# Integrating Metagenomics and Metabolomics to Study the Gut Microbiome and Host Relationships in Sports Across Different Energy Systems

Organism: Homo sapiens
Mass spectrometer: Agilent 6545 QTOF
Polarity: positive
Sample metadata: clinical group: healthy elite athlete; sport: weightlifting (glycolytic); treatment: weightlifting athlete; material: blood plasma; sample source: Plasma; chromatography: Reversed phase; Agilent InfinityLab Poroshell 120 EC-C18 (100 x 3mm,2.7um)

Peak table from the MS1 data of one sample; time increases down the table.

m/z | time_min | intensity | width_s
985.494 | 8.65 | 2.1e3 | 10
971.876 | 8.65 | 2.1e3 | 7
968.047 | 8.65 | 2.1e3 | 8
801.779 | 8.65 | 2.1e3 | 6
1000.950 | 8.65 | 2.0e3 | 7
983.933 | 8.65 | 2.0e3 | 12
87.924 | 8.65 | 2.0e3 | 23
1083.678 | 8.65 | 2.0e3 | 8
1099.679 | 8.65 | 1.9e3 | 8
983.830 | 8.65 | 1.9e3 | 11
984.005 | 8.65 | 1.8e3 | 8
1050.037 | 8.65 | 1.7e3 | 11
248.124 | 8.65 | 1.7e3 | 8
977.612 | 8.65 | 1.7e3 | 6
869.648 | 8.65 | 1.7e3 | 11
1014.896 | 8.65 | 1.7e3 | 6
967.940 | 8.65 | 1.7e3 | 10
1021.648 | 8.65 | 1.6e3 | 8
981.280 | 8.65 | 1.6e3 | 17
1096.301 | 8.65 | 1.6e3 | 15
1000.134 | 8.65 | 1.5e3 | 9
869.748 | 8.65 | 1.5e3 | 6
963.830 | 8.65 | 1.5e3 | 13
1066.258 | 8.65 | 1.5e3 | 8
966.592 | 8.65 | 1.5e3 | 6
1080.297 | 8.65 | 1.4e3 | 15
887.047 | 8.65 | 1.4e3 | 7
1089.946 | 8.65 | 1.3e3 | 12
979.782 | 8.67 | 9.0e3 | 7
869.046 | 8.67 | 6.8e3 | 7
869.148 | 8.67 | 6.0e3 | 8
965.161 | 8.67 | 5.9e3 | 9
1092.799 | 8.67 | 5.6e3 | 9
869.247 | 8.67 | 5.3e3 | 7
965.547 | 8.67 | 5.2e3 | 9
971.717 | 8.67 | 5.0e3 | 13
1089.054 | 8.67 | 4.5e3 | 8
965.884 | 8.67 | 4.4e3 | 7
965.994 | 8.67 | 4.2e3 | 8
1089.430 | 8.67 | 3.3e3 | 13
